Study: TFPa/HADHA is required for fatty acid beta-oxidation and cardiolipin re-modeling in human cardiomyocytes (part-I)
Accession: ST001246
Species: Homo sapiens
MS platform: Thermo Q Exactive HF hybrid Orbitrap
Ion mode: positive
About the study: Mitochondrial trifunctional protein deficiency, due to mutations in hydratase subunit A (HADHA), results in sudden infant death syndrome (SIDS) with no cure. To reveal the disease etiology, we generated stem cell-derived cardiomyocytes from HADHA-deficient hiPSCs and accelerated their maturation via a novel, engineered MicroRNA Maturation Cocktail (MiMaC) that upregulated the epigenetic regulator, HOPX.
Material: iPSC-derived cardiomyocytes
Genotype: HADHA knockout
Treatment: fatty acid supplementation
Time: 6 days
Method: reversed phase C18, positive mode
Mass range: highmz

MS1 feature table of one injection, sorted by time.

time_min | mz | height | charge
6.17 | 1344.1660 | 2.2e5 | 1
6.17 | 1354.8939 | 1.7e5 | -
6.17 | 1360.0977 | 8.3e4 | 1
6.17 | 1391.7908 | 5.8e4 | 1
6.17 | 1412.1744 | 4.7e4 | 1
6.17 | 1384.1412 | 4.6e4 | 1
6.17 | 1337.1039 | 4.2e4 | -
6.17 | 1358.8425 | 4.2e4 | -
6.17 | 1339.0576 | 4.1e4 | -
6.17 | 1428.1722 | 4.0e4 | 1
6.17 | 1228.9942 | 3.8e4 | -
6.18 | 1375.8213 | 3.3e5 | 1
6.18 | 1583.1824 | 1.3e5 | -
6.18 | 1568.0896 | 1.1e5 | -
6.18 | 1257.0708 | 1.1e5 | 1
6.18 | 1905.3878 | 6.0e4 | -
6.18 | 1942.3123 | 4.4e4 | -
6.18 | 1604.1559 | 4.4e4 | -
6.18 | 1960.8675 | 4.0e4 | -
6.18 | 1558.0710 | 2.0e5 | -
6.18 | 1560.0854 | 1.7e5 | -
6.18 | 1935.8786 | 6.2e4 | -
6.19 | 1560.1948 | 4.0e5 | 1
6.19 | 1319.8579 | 3.6e5 | 1
6.19 | 1334.0858 | 3.0e5 | 1
6.19 | 1312.1104 | 2.7e5 | 1
6.19 | 1564.1493 | 2.4e5 | 1
6.19 | 1470.1271 | 1.6e5 | 1
6.19 | 1918.3888 | 1.5e5 | -
6.19 | 1320.1178 | 1.5e5 | 1
6.19 | 1355.8978 | 1.5e5 | 1
6.19 | 1342.0972 | 1.4e5 | 1
6.19 | 1349.8081 | 1.3e5 | 1
6.19 | 1578.2253 | 1.0e5 | -
6.19 | 1573.1591 | 9.7e4 | 1
6.19 | 1934.3103 | 8.7e4 | -
6.19 | 1555.1226 | 8.7e4 | -
6.19 | 1328.8762 | 8.3e4 | 1
6.19 | 1599.1719 | 7.1e4 | -
6.19 | 1483.1279 | 7.1e4 | -
6.19 | 1873.4086 | 6.4e4 | 1
6.19 | 1608.1908 | 6.3e4 | -
6.19 | 1941.8851 | 5.4e4 | -
6.19 | 1941.3326 | 5.3e4 | -
6.20 | 1522.6195 | 4.0e5 | 1
6.20 | 1518.6163 | 3.4e5 | 1
6.20 | 1906.8949 | 2.9e5 | 1
6.20 | 1526.6167 | 2.7e5 | 1
6.20 | 1910.3978 | 2.4e5 | -
6.20 | 1594.2163 | 2.4e5 | 1
6.20 | 1910.8983 | 2.3e5 | 1
6.20 | 1462.1218 | 2.3e5 | 1
6.20 | 1914.3940 | 2.1e5 | -
6.20 | 1529.6081 | 2.1e5 | 1
6.20 | 1898.9027 | 2.1e5 | 2
6.20 | 1553.1152 | 2.0e5 | -
6.20 | 1586.2065 | 2.0e5 | 1
6.20 | 1590.1703 | 1.9e5 | 1
6.20 | 1545.2177 | 1.7e5 | 1
6.20 | 1538.6085 | 1.7e5 | 2
6.20 | 1887.3995 | 1.6e5 | 2
6.20 | 1293.8412 | 1.3e5 | 1
6.20 | 1925.3816 | 1.2e5 | -
6.20 | 1511.6285 | 1.2e5 | 2
6.20 | 1552.2063 | 1.1e5 | -
6.20 | 1544.5962 | 1.0e5 | 1
6.20 | 1576.2007 | 9.6e4 | -
6.20 | 1540.5957 | 9.2e4 | 1
6.20 | 1503.6205 | 5.9e4 | -
6.20 | 1875.8984 | 5.2e4 | 2
6.20 | 1421.0565 | 4.9e4 | -
6.21 | 1533.6102 | 1.9e5 | 1
6.21 | 1879.9028 | 1.1e5 | 2
6.22 | 1905.4099 | 2.1e5 | 1
6.22 | 1553.2374 | 1.7e5 | 1
6.22 | 1514.6143 | 1.5e5 | 1
6.22 | 1919.3886 | 1.4e5 | -
6.22 | 1500.3560 | 1.1e5 | -
6.22 | 1525.6101 | 1.1e5 | -
6.22 | 1507.6267 | 9.8e4 | 1
6.22 | 1488.1339 | 8.9e4 | -
6.22 | 1869.9135 | 6.4e4 | -
6.22 | 1484.1123 | 4.5e4 | -
6.22 | 1908.4033 | 2.3e5 | 1
6.22 | 1901.9024 | 2.3e5 | 2
6.22 | 1911.3945 | 2.1e5 | 1
6.22 | 1915.3967 | 1.7e5 | 1
6.22 | 1567.2040 | 5.2e4 | -
6.23 | 1533.1284 | 2.5e5 | -
6.23 | 1904.9033 | 2.3e5 | 1
6.23 | 1912.9040 | 2.2e5 | 1
6.23 | 1531.6202 | 1.9e5 | 1
6.23 | 1898.4073 | 1.5e5 | -
6.23 | 1919.4069 | 1.5e5 | 2
6.23 | 1923.8900 | 1.4e5 | 1
6.23 | 1528.6283 | 8.3e4 | -
6.23 | 1938.8938 | 6.7e4 | 2
6.24 | 1909.9074 | 2.0e5 | -
6.24 | 1585.2676 | 1.6e5 | 1
6.24 | 1577.2624 | 1.6e5 | 1
6.24 | 1918.8919 | 1.6e5 | 1
6.24 | 1535.6231 | 1.5e5 | 1
6.24 | 1539.6225 | 1.4e5 | 1
6.24 | 1546.6163 | 1.2e5 | 2
6.24 | 1542.6116 | 1.1e5 | 1
6.24 | 1548.6052 | 8.9e4 | 1
6.24 | 1553.6078 | 7.6e4 | 2
6.24 | 1951.8877 | 5.8e4 | 1
6.24 | 1965.8917 | 4.3e4 | -
6.24 | 1546.1079 | 3.7e5 | 1
6.24 | 1556.1465 | 3.4e5 | 1
6.24 | 1559.0747 | 2.3e5 | -
6.24 | 1562.0950 | 1.7e5 | 1
6.24 | 1544.6148 | 1.4e5 | -
6.24 | 1576.1720 | 1.3e5 | 1
6.24 | 1607.2457 | 1.0e5 | 1
6.24 | 1944.4017 | 1.0e5 | 1
6.24 | 1945.8921 | 9.9e4 | 1
6.24 | 1599.2406 | 9.9e4 | 1
6.24 | 1362.0491 | 8.4e4 | 1
6.24 | 1575.0952 | 8.4e4 | -
6.24 | 1942.9004 | 8.4e4 | 1
6.24 | 1616.1877 | 6.6e4 | 1
6.24 | 1960.3601 | 5.9e4 | -
6.24 | 1962.8711 | 5.8e4 | 1
6.24 | 1956.4116 | 5.5e4 | -
6.24 | 1565.6807 | 4.6e4 | -
6.24 | 1214.7673 | 4.5e4 | -
6.24 | 1974.4009 | 4.0e4 | -
6.25 | 1566.0752 | 2.1e5 | 1
6.25 | 1584.0814 | 7.7e4 | 1
6.25 | 1555.6121 | 6.9e4 | -
6.25 | 1560.6301 | 5.8e4 | -
6.25 | 1621.2335 | 5.6e4 | 1
6.25 | 1958.8800 | 4.8e4 | -
6.25 | 1965.4030 | 4.7e4 | -
6.25 | 1563.6109 | 4.7e4 | 1
6.25 | 1986.8846 | 4.0e4 | -
6.26 | 1557.6012 | 8.8e4 | 1
6.26 | 1959.4171 | 5.7e4 | 1
6.26 | 1966.8966 | 5.5e4 | 1
6.26 | 1957.9066 | 5.5e4 | -
6.26 | 1968.3913 | 4.8e4 | -
6.26 | 1567.6085 | 4.8e4 | 1
6.26 | 1613.1430 | 4.3e4 | -
6.26 | 1974.8748 | 3.8e4 | -
6.26 | 1207.9998 | 3.6e5 | 1
6.26 | 1570.1122 | 2.4e5 | 1
6.26 | 1385.8659 | 1.5e5 | 1
6.26 | 1592.0901 | 1.5e5 | 1
6.26 | 1578.1182 | 1.3e5 | 1
6.26 | 1207.0560 | 1.2e5 | 1
6.26 | 1560.1742 | 1.1e5 | 1
6.26 | 1600.0918 | 7.2e4 | 1
6.26 | 1960.9097 | 5.2e4 | -
6.26 | 1446.1815 | 3.8e4 | 1
6.26 | 1973.4039 | 3.8e4 | -
6.27 | 1583.1683 | 9.8e4 | -
6.27 | 1388.1164 | 4.6e4 | -
6.27 | 1974.9063 | 4.3e4 | -
6.28 | 1292.8691 | 7.3e4 | -
6.29 | 1234.0165 | 1.8e5 | 1
6.29 | 1291.8649 | 8.7e4 | -
6.29 | 1233.0724 | 7.1e4 | 1
6.31 | 1367.7715 | 5.4e4 | 1
6.31 | 1309.8128 | 3.2e5 | 1
6.31 | 1267.8555 | 2.8e5 | -
6.31 | 1261.0399 | 1.9e5 | -
6.31 | 1290.8406 | 9.0e4 | -
6.31 | 1248.8430 | 6.8e4 | -
6.33 | 1260.0356 | 2.2e5 | -
6.33 | 1247.8386 | 9.4e4 | -
6.33 | 1262.0432 | 9.2e4 | 1
6.33 | 1268.8601 | 9.0e4 | 1
6.33 | 1303.7962 | 4.3e4 | 1
6.33 | 1413.1276 | 4.3e4 | 1
6.34 | 1391.1347 | 5.6e4 | -
6.35 | 1389.1281 | 1.4e5 | 1
6.35 | 1642.1032 | 4.7e4 | 1
6.35 | 1496.2401 | 4.4e4 | 1
6.36 | 1529.2128 | 2.6e5 | 1
6.36 | 1572.1588 | 1.4e5 | 1
6.36 | 1596.1265 | 1.0e5 | 1
6.36 | 1620.1195 | 8.4e4 | 1
6.36 | 1607.1496 | 7.6e4 | 1
6.36 | 1685.0842 | 5.5e4 | 1
6.36 | 1568.1783 | 4.1e4 | -
6.36 | 1961.9357 | 4.1e4 | 1
6.36 | 1631.1219 | 3.8e4 | 1
6.36 | 1550.1892 | 2.4e5 | 1
6.36 | 1618.1041 | 8.2e4 | -
6.36 | 1564.1744 | 8.2e4 | -
6.36 | 1565.1575 | 7.4e4 | 1
6.36 | 1595.1063 | 6.1e4 | -
6.36 | 1588.1394 | 5.7e4 | 1
6.36 | 1588.6412 | 5.3e4 | 2
6.36 | 1969.9254 | 5.0e4 | -
6.36 | 1582.6511 | 5.0e4 | 1
6.36 | 1966.4319 | 4.8e4 | 1
6.36 | 1615.6177 | 3.9e4 | -
6.37 | 1955.4241 | 4.7e4 | 2
6.37 | 1989.9197 | 4.4e4 | -
6.37 | 1586.6298 | 4.4e4 | 2
6.37 | 1975.9229 | 4.3e4 | 1
6.37 | 1566.6462 | 4.8e4 | -
6.37 | 1984.9210 | 3.9e4 | 1
6.37 | 1528.2102 | 2.7e5 | -
6.37 | 1604.1366 | 2.6e5 | 1
6.37 | 1580.1277 | 2.2e5 | 1
6.37 | 1526.1619 | 1.9e5 | 1
6.37 | 1626.1203 | 1.7e5 | 1
6.37 | 1620.2304 | 1.6e5 | 1
6.37 | 1502.1937 | 1.4e5 | 1
6.37 | 1642.2126 | 1.4e5 | 1
6.37 | 1548.1445 | 1.4e5 | 1
6.37 | 1524.1743 | 1.2e5 | 1
6.37 | 1619.1131 | 7.3e4 | -
6.37 | 1546.1532 | 7.2e4 | 1
6.37 | 1967.9286 | 5.8e4 | 1
6.37 | 1589.6287 | 5.7e4 | 1
6.37 | 1591.1212 | 5.5e4 | 2
6.37 | 1965.4353 | 5.4e4 | -
6.37 | 1968.4339 | 5.3e4 | -
6.37 | 1581.6458 | 5.1e4 | -
6.37 | 1977.4234 | 4.9e4 | 1
6.37 | 1684.0819 | 4.9e4 | -
6.37 | 1569.1417 | 4.8e4 | 2
6.37 | 1616.0906 | 4.8e4 | 1
6.37 | 1579.6335 | 4.8e4 | -
6.37 | 1564.6476 | 4.7e4 | -
6.37 | 1970.4304 | 4.4e4 | 2
6.37 | 1996.4154 | 4.3e4 | 1
6.37 | 1963.9240 | 4.3e4 | 1
6.37 | 1500.1397 | 4.2e4 | 1
6.37 | 1589.2663 | 4.0e4 | -
6.37 | 1982.4268 | 4.0e4 | 2
6.37 | 1593.6459 | 3.9e4 | -
6.37 | 1942.9291 | 3.8e4 | 1
6.37 | 1641.0921 | 3.8e4 | -
6.37 | 1558.1484 | 3.3e5 | 1
6.37 | 1510.1512 | 2.1e5 | 1
6.37 | 1570.1317 | 1.1e5 | 1
6.37 | 1616.2070 | 9.2e4 | 1
6.37 | 1594.2134 | 8.9e4 | 1
6.37 | 1664.1977 | 6.2e4 | 1
6.37 | 1981.9245 | 5.2e4 | 1
6.37 | 1602.6223 | 5.2e4 | 2
6.37 | 1958.9268 | 4.8e4 | 1
6.37 | 1575.6391 | 4.7e4 | 1
6.37 | 1944.9332 | 4.5e4 | 1
6.37 | 1555.2160 | 4.4e4 | -
6.37 | 1990.9078 | 4.1e4 | 1
6.37 | 1541.1660 | 4.0e4 | 1
6.37 | 1963.4233 | 4.0e4 | -
6.37 | 1914.3766 | 3.9e4 | 1
6.38 | 1570.6560 | 4.9e4 | 1
6.38 | 1587.6296 | 4.3e4 | -
6.38 | 1911.3406 | 4.3e4 | -
6.38 | 1888.3598 | 4.1e4 | 1
6.38 | 1933.3048 | 4.0e4 | -
6.38 | 1580.6400 | 6.6e4 | -
6.38 | 1965.9269 | 6.0e4 | -
6.38 | 1565.6410 | 5.9e4 | -
6.38 | 1557.6478 | 4.8e4 | -
6.38 | 1980.4195 | 4.6e4 | 1
6.38 | 1592.6333 | 4.6e4 | -
6.39 | 1578.1179 | 4.0e5 | 1
6.39 | 1508.1438 | 3.9e5 | 1
6.39 | 1361.8654 | 3.4e5 | -
6.39 | 1600.0990 | 2.8e5 | 1
6.39 | 1530.1232 | 2.5e5 | 1
6.39 | 1552.0991 | 1.2e5 | 1
6.39 | 1592.1070 | 9.6e4 | 1
6.39 | 1578.6329 | 7.4e4 | -
6.39 | 1567.1437 | 7.0e4 | 2
6.39 | 1556.6436 | 6.8e4 | -
6.39 | 1966.9208 | 5.6e4 | -
6.39 | 1658.0607 | 5.6e4 | 1
6.39 | 1554.6294 | 5.1e4 | 2
6.39 | 1954.9300 | 4.9e4 | -
6.39 | 1615.1081 | 4.6e4 | -
6.39 | 1964.4264 | 4.3e4 | -
6.39 | 1976.4270 | 4.2e4 | -
6.39 | 1543.6354 | 4.2e4 | 2
6.39 | 1910.3367 | 4.1e4 | -
6.39 | 1932.3025 | 4.1e4 | -
6.39 | 1987.4093 | 3.9e4 | -
6.39 | 1630.1139 | 3.9e4 | -
6.39 | 1373.8649 | 3.8e4 | 1
6.39 | 1575.0937 | 1.0e5 | 1
6.39 | 1589.1099 | 4.1e4 | 1
6.40 | 1362.8692 | 2.4e5 | 1
6.40 | 1566.1166 | 5.1e4 | -
6.40 | 1574.0877 | 1.1e5 | -
6.40 | 1576.0824 | 6.5e4 | -
6.40 | 1339.8838 | 5.2e4 | -
6.41 | 1335.8525 | 1.2e5 | 1
6.47 | 1408.1151 | 7.6e4 | 1
6.47 | 1430.0968 | 6.3e4 | 1
6.47 | 1568.1028 | 5.7e4 | 1
6.47 | 1474.0597 | 6.4e4 | 1
6.47 | 1233.7319 | 6.2e4 | -
6.47 | 1452.0797 | 5.5e4 | 1
6.47 | 1235.7451 | 4.5e4 | -
6.47 | 1546.1231 | 4.2e4 | 1
6.48 | 1255.7148 | 4.0e4 | -
6.48 | 1434.1300 | 2.0e5 | 1
6.48 | 1456.1122 | 1.8e5 | 1
6.48 | 1500.0748 | 1.6e5 | 1
6.48 | 1478.0932 | 1.5e5 | 1
6.48 | 1373.8686 | 1.4e5 | 1
6.48 | 1584.0474 | 4.3e4 | 1
6.48 | 1578.1236 | 4.0e4 | 1
6.48 | 1558.0346 | 3.9e4 | 1
6.49 | 1556.1439 | 4.0e4 | -
6.49 | 1529.0959 | 3.9e4 | -
6.49 | 1375.8752 | 5.0e4 | -
6.50 | 1504.1058 | 2.1e5 | 1
6.50 | 1526.0887 | 1.9e5 | 1
6.50 | 1512.1771 | 7.7e4 | -
6.50 | 1234.7340 | 4.3e4 | -
6.50 | 1347.8524 | 3.4e5 | 1
6.50 | 1532.1388 | 4.4e4 | 1
6.50 | 1645.1786 | 5.0e4 | -
6.51 | 1535.1702 | 1.2e5 | 1
6.51 | 1535.6772 | 8.8e4 | 2
6.51 | 1557.1510 | 6.2e4 | 1
6.51 | 1546.1565 | 5.3e4 | 2
6.51 | 1594.1172 | 5.2e4 | 1
6.51 | 1556.6683 | 3.8e4 | 1
6.51 | 1269.9003 | 3.8e4 | 2
6.51 | 1482.1256 | 3.5e5 | 1
6.51 | 1663.3524 | 2.6e5 | 1
6.51 | 1211.7510 | 1.8e5 | 1
6.51 | 1576.2296 | 1.6e5 | 2
6.51 | 1379.8769 | 1.2e5 | 1
6.51 | 1563.7240 | 1.1e5 | -
6.51 | 1240.4208 | 9.0e4 | 2
6.51 | 1325.8691 | 8.9e4 | 1
6.51 | 1480.2050 | 7.7e4 | -
6.51 | 1952.0032 | 6.5e4 | 1
6.51 | 1513.1846 | 6.3e4 | -
6.51 | 1931.0158 | 6.3e4 | -
6.51 | 1584.7190 | 5.5e4 | -
6.51 | 1568.6821 | 4.7e4 | -
6.51 | 1555.2331 | 4.3e4 | -
6.51 | 1580.6689 | 4.2e4 | 2
6.51 | 1656.1292 | 4.1e4 | 1
6.51 | 1215.3929 | 3.8e4 | -
6.52 | 1211.4419 | 1.6e5 | 2
6.52 | 1572.1255 | 1.2e5 | 1
6.52 | 1569.6900 | 7.7e4 | -
6.52 | 1208.4323 | 6.9e4 | 2
6.52 | 1964.0242 | 5.5e4 | 2
6.52 | 1574.2385 | 4.8e4 | 2
6.53 | 1565.7373 | 3.1e5 | 1
6.53 | 1550.1470 | 2.9e5 | 1
6.53 | 1270.9848 | 2.0e5 | 2
6.53 | 1599.2414 | 2.0e5 | 2
6.53 | 1639.3416 | 1.8e5 | -
6.53 | 1807.3992 | 1.7e5 | 1
6.53 | 1994.5807 | 1.7e5 | -
6.53 | 1611.7355 | 1.7e5 | -
6.53 | 1235.4689 | 1.7e5 | -
6.53 | 1587.7378 | 1.6e5 | 1
6.53 | 1486.1573 | 1.6e5 | 1
6.53 | 1612.7597 | 1.3e5 | -
6.53 | 1976.0267 | 1.1e5 | 1
6.53 | 1962.0902 | 1.0e5 | -
6.53 | 1622.7357 | 9.4e4 | 1
6.53 | 1975.5145 | 9.1e4 | 1
6.53 | 1510.1552 | 7.8e4 | 1
6.53 | 1646.7614 | 7.5e4 | 1
6.53 | 1952.5157 | 7.3e4 | 1
6.53 | 1558.1822 | 7.3e4 | 1
6.53 | 1573.7259 | 7.2e4 | 1
6.53 | 1200.4471 | 6.7e4 | 2
6.53 | 1537.1889 | 6.4e4 | -
6.53 | 1987.5288 | 5.6e4 | 1
6.53 | 1939.4906 | 5.6e4 | -
6.53 | 1592.6985 | 5.0e4 | -
6.53 | 1919.3244 | 5.0e4 | -
6.53 | 1285.5005 | 4.8e4 | -
6.53 | 1571.7092 | 4.1e4 | -
6.54 | 1648.8512 | 4.1e5 | 1
6.54 | 1606.7911 | 3.6e5 | 2
6.54 | 1637.8532 | 3.1e5 | 2
6.54 | 1595.7979 | 2.9e5 | 1
6.54 | 1617.7974 | 2.8e5 | 2
6.54 | 1620.2983 | 2.7e5 | -
6.54 | 1231.5155 | 2.5e5 | 2
6.54 | 1600.7484 | 2.3e5 | 1
6.54 | 1630.8117 | 2.2e5 | 1
6.54 | 1596.1959 | 1.9e5 | 1
6.54 | 1610.2304 | 1.8e5 | 2
6.54 | 1984.0851 | 1.7e5 | 1
6.54 | 1972.0781 | 1.5e5 | 2
6.54 | 1995.0797 | 1.5e5 | -
6.54 | 1658.2534 | 1.1e5 | -
6.54 | 1276.4550 | 1.0e5 | -
